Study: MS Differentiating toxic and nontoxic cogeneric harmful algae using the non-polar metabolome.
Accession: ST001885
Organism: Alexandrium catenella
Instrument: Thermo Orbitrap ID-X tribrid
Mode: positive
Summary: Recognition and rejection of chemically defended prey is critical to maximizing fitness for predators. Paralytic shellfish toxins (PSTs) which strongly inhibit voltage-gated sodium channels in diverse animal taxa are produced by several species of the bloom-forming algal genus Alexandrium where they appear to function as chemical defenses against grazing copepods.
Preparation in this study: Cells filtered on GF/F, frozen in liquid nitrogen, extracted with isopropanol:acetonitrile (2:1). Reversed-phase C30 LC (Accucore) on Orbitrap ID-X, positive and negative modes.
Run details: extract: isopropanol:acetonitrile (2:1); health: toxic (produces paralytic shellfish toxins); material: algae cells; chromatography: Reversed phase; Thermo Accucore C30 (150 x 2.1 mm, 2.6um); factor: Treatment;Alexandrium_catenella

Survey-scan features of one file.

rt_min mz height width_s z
8.58 1227.026 5.0e5 4 1
8.58 895.715 4.0e5 6 -
8.58 1147.887 1.3e6 4 1
8.58 728.659 7.8e5 5 1
8.58 464.373 4.3e5 17 -
8.58 436.342 4.1e5 8 -
8.59 1116.917 1.1e6 9 1
8.59 1093.920 4.2e5 8 1
8.60 894.755 1.2e6 5 -
8.60 868.740 9.6e5 2 1
8.60 897.774 8.6e5 3 -
8.60 1214.014 6.5e5 6 -
8.60 1175.840 5.9e5 3 1
8.60 1181.922 5.6e5 4 1
8.60 887.696 4.0e5 3 -
8.61 1159.866 4.1e6 4 1
8.61 1239.005 3.8e6 3 1
8.61 1212.989 2.5e6 4 1
8.61 1182.942 1.5e6 4 1
8.61 794.724 6.4e5 4 -
8.61 888.802 4.9e5 10 -
8.61 750.559 4.2e5 8 -
8.62 862.786 3.8e6 7 1
8.62 1133.851 3.1e6 4 1
8.62 1198.974 3.0e6 4 1
8.62 1985.648 1.0e6 4 1
8.62 928.833 5.3e5 7 -
8.63 976.833 4.2e6 4 1
8.63 905.757 6.8e5 4 1
8.63 980.855 5.8e5 4 -
8.64 984.895 1.0e6 6 1
8.65 970.880 1.4e6 6 -
8.65 1731.538 9.9e5 4 1
8.66 910.823 4.0e6 5 1
8.66 1807.569 1.5e6 4 1
8.66 1760.493 5.3e5 3 -
8.66 1078.895 4.4e5 5 1
8.67 1781.554 3.2e6 4 1
8.67 978.849 2.7e6 6 1
8.67 1884.603 1.8e6 4 1
8.67 1755.538 1.4e6 4 1
8.67 1006.880 9.3e5 4 -
8.67 981.904 7.5e5 4 -
8.67 1786.509 7.4e5 5 1
8.67 980.901 6.3e5 3 -
8.67 579.535 5.0e5 4 -
8.67 971.746 4.5e5 6 -
8.67 972.887 4.2e5 5 -
8.68 1857.585 3.6e6 4 1
8.68 884.807 2.3e6 4 1
8.68 173.449 8.7e5 4 -
8.68 810.755 7.4e5 4 -
8.68 1066.901 7.0e5 7 1
8.68 967.852 4.9e5 6 -
8.68 992.865 4.9e5 6 -
8.69 1883.600 8.7e5 4 -
8.69 1862.540 8.7e5 3 1
8.69 968.770 8.6e5 8 -
8.69 1023.761 4.6e5 3 1
8.69 954.885 4.6e5 4 -
8.69 978.831 4.5e5 3 -
8.69 965.828 4.1e5 4 -
8.69 836.771 3.1e6 6 1
8.69 980.864 1.6e6 4 1
8.69 974.817 1.5e6 4 1
8.69 1836.525 1.2e6 3 1
8.69 997.745 7.3e5 6 1
8.69 1007.883 4.1e5 6 -
8.69 296.258 4.1e5 6 -
8.70 898.786 3.7e6 5 1
8.70 953.837 2.1e6 7 1
8.70 966.849 8.1e5 4 -
8.70 945.731 7.7e5 4 1
8.70 1146.955 4.6e5 4 -
8.71 371.316 1.2e6 20 -
8.71 1935.631 7.5e5 4 1
8.71 1170.955 5.3e5 7 -
8.72 1909.616 2.1e6 3 1
8.72 754.729 8.4e5 4 1
8.73 1033.819 1.0e6 5 1
8.73 1145.951 8.8e5 10 -
8.73 1118.932 7.0e5 10 1
8.73 1052.864 4.8e5 4 1
8.73 1914.572 4.6e5 4 1
8.74 1098.943 9.9e5 4 1
8.74 1112.958 8.0e5 4 1
8.74 1023.777 7.4e5 4 1
8.74 1993.622 5.8e5 3 1
8.74 1044.895 5.2e5 4 1
8.74 1069.920 4.9e5 8 -
8.74 808.776 4.5e5 4 1
8.75 1987.663 1.7e6 3 1
8.75 1961.647 1.1e6 3 1
8.75 1058.911 8.0e5 4 1
8.76 1046.911 4.1e6 5 1
8.76 1060.927 2.9e6 5 1
8.76 1075.791 4.9e5 4 1
8.76 856.776 4.2e5 5 1
8.77 981.788 3.8e6 5 1
8.77 1031.883 1.9e6 5 1
